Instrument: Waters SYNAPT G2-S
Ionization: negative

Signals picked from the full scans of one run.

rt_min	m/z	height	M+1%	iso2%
10.95	612.349	1.8e4	32	5
10.95	325.217	1.0e4	-	-
10.96	457.280	1.3e4	28	-
10.98	568.360	6.3e4	27	4
10.98	508.339	2.9e4	22	4
10.98	640.290	6.1e3	38	-
11.01	301.217	9.6e5	17	2
11.01	257.227	5.5e4	-	-
11.01	401.141	1.1e4	-	-
11.03	369.204	1.4e4	-	-
11.05	418.296	5.5e3	-	-
11.06	1025.484	1.1e4	42	-
11.08	548.296	1.1e4	29	7
11.10	480.309	1.5e6	22	3
11.10	580.233	3.3e5	31	7
11.10	283.264	3.6e4	16	2
11.10	961.622	1.9e4	48	-
11.10	983.604	1.3e4	52	14
11.10	578.239	1.1e4	23	-
11.15	312.254	1.3e4	-	-
11.15	297.243	5.4e3	14	-
11.17	277.217	9.0e4	17	-
11.17	1024.481	1.9e4	-	-
11.17	594.340	6.1e3	34	8
11.17	1050.497	5.2e3	71	-
11.19	337.311	4.9e3	28	-
11.21	311.295	6.6e3	19	-
11.23	568.360	3.1e5	24	4
11.23	508.339	1.9e5	23	4
11.23	640.290	1.7e4	39	11
11.23	606.248	5.8e3	35	12
11.25	506.324	2.2e4	30	-
11.25	315.232	1.8e4	-	-
11.26	327.233	2.7e6	20	2
11.26	283.243	3.7e5	18	2
11.26	924.556	2.3e5	48	12
11.26	950.572	6.7e4	54	14
11.26	850.593	5.2e4	45	12
11.26	427.157	5.1e4	30	-
11.26	865.499	2.5e4	55	15
11.26	229.196	1.3e4	-	-
11.26	271.228	1.2e4	15	-
11.26	734.474	1.1e4	44	-
11.26	191.180	1.0e4	-	-
11.26	395.220	8.7e3	25	8
11.26	677.453	6.7e3	-	-
11.28	338.270	3.0e4	-	-
11.28	320.234	2.1e4	11	-
11.31	326.270	1.7e4	-	-
11.31	681.293	1.2e4	-	-
11.38	253.217	3.6e4	-	-
11.39	297.243	1.3e4	21	-
11.41	303.233	2.2e6	18	2
11.41	319.231	1.4e5	-	-
11.41	403.157	4.7e4	-	-
11.41	259.243	3.9e4	19	-
11.41	464.313	1.2e4	-	-
11.41	371.219	1.0e4	-	-
11.41	321.226	6.1e3	15	-
11.41	399.253	4.8e3	-	-
11.43	352.285	2.6e4	21	-
11.45	564.329	5.1e3	37	-
11.46	429.173	1.3e4	-	-
11.48	329.248	4.3e5	19	2
11.48	285.258	4.9e3	-	-
11.53	279.233	2.1e6	16	1
11.53	379.157	7.2e4	27	6
11.53	736.490	5.7e4	42	9
11.53	760.489	4.2e4	43	17
11.53	555.383	1.2e4	39	7
11.53	595.317	1.2e4	25	9
11.53	347.220	8.4e3	-	-
11.53	265.148	6.2e3	15	-
11.53	494.324	5.4e3	27	6
11.53	293.179	4.7e3	14	-
11.56	386.273	1.2e4	-	-
11.56	367.227	1.2e4	26	-
11.58	836.414	5.7e3	57	21
11.63	489.259	8.4e4	27	-
11.63	329.248	7.8e4	21	-
11.65	355.264	5.5e4	21	-
11.68	305.248	1.3e5	18	2
11.68	491.260	6.8e3	23	-
11.71	267.233	8.2e3	17	-
11.83	305.248	3.2e4	19	2
11.85	331.264	5.3e4	22	-
11.93	313.238	7.0e3	20	-
11.96	357.279	1.5e5	22	-
11.96	299.259	3.1e4	18	2
11.98	255.233	1.0e6	13	-
11.98	355.158	6.7e4	25	-
11.98	465.304	1.0e4	-	-
11.98	323.220	6.8e3	-	-
11.98	621.333	6.2e3	35	12
11.98	194.906	5.4e3	-	-
11.99	116.929	4.6e4	-	-
11.99	354.301	1.1e4	-	-
12.03	281.249	1.2e6	16	1
12.03	381.173	6.0e4	25	8
12.03	349.236	6.2e3	21	-
12.13	307.264	4.3e4	21	2
12.13	407.189	6.2e3	-	-
12.16	898.542	1.6e4	42	-
12.16	255.233	6.6e3	19	-
12.18	924.557	3.2e4	50	-
12.18	748.490	2.3e4	44	12
12.18	894.547	1.6e4	49	17
12.18	772.475	7.6e3	40	-
12.18	734.475	6.3e3	43	-
12.18	920.563	5.4e3	55	22
12.19	760.490	1.3e5	41	-
12.19	485.272	9.4e4	34	9
12.19	762.504	8.7e4	36	9
12.19	736.490	1.7e4	41	14
12.19	774.505	1.2e4	52	15
12.19	524.278	1.2e4	29	-
12.19	908.563	1.0e4	53	16
12.19	500.277	9.3e3	29	10
12.19	465.304	6.5e3	35	8
12.21	926.572	2.7e4	44	13
12.21	865.499	1.4e4	47	-
12.21	269.249	8.7e3	19	-
12.21	621.333	5.4e3	-	-
12.23	900.557	6.4e4	45	13
12.23	433.332	5.6e3	24	-
12.25	860.415	1.1e4	55	-
12.25	862.428	8.2e3	48	18
12.25	333.280	5.9e3	26	-
12.34	269.248	6.2e3	-	-
12.73	383.189	5.8e4	27	6
12.73	900.557	4.3e4	47	14
12.73	117.929	4.9e3	-	-
12.74	283.264	3.2e5	15	1
12.74	116.929	4.7e4	-	-
12.74	309.279	4.0e4	21	3
12.74	736.490	2.8e4	42	12
12.74	926.572	2.5e4	51	18
12.74	865.499	6.5e3	50	21
12.74	836.414	5.7e3	59	22
12.86	443.247	1.7e4	38	-
12.98	507.368	4.8e3	28	-
13.34	135.971	6.3e3	-	-
13.36	141.924	8.6e4	11	2
13.36	407.295	4.3e4	27	4
13.39	924.556	5.3e4	50	-
13.39	251.132	2.3e4	-	-
13.39	168.990	1.2e4	-	-
13.39	295.158	8.3e3	-	-
13.39	950.571	5.0e3	53	17
13.41	265.148	3.0e5	10	3
13.41	293.179	7.6e4	13	5
13.41	319.231	7.1e4	16	4
13.41	279.163	5.1e4	12	4
13.41	1024.481	4.7e4	56	28
13.41	421.225	4.7e4	19	3
13.41	862.429	2.2e4	53	17
13.41	305.215	1.7e4	19	-
13.41	309.174	1.6e4	-	-
13.41	307.194	1.4e4	16	-
13.41	836.414	1.1e4	45	24
13.41	886.429	1.0e4	56	-
13.41	465.303	9.3e3	23	-
13.41	965.424	8.6e3	59	-
13.41	263.132	7.4e3	-	-
13.41	337.205	7.1e3	-	-
13.41	473.282	7.1e3	30	-
13.41	353.200	5.7e3	-	-
13.41	721.258	4.9e3	48	-
13.41	489.274	4.8e3	-	-
13.41	1050.496	4.8e3	69	17
13.42	216.854	1.7e5	-	-
13.42	199.851	9.2e4	-	-
13.42	116.929	9.2e4	-	-
13.42	134.895	5.4e4	-	-
13.42	217.854	3.0e4	-	-
13.42	200.858	2.6e4	-	-
13.42	136.892	1.7e4	11	-
13.42	200.851	1.4e4	-	-
13.42	214.859	1.3e4	-	-
13.42	624.203	1.2e4	38	-
13.42	99.926	1.1e4	-	-
13.42	218.853	1.0e4	-	-
13.42	600.201	8.6e3	42	14
13.42	117.929	8.3e3	6	-
13.42	338.760	6.3e3	-	-
13.42	135.895	4.8e3	-	-
13.44	599.318	3.3e4	28	6
13.44	762.505	2.0e4	42	11
13.44	736.490	9.4e3	40	27
13.44	786.505	8.4e3	46	25
13.44	865.499	7.0e3	55	15
13.44	256.846	6.8e3	20	9
13.44	699.243	5.5e3	43	-
13.44	508.339	5.1e3	27	-
13.46	524.278	1.2e4	32	-
13.46	500.277	1.1e4	30	7
13.46	194.906	7.2e3	-	-
13.53	280.621	1.1e4	32	-
13.59	274.885	4.8e3	14	-
13.71	248.960	4.4e4	5	1
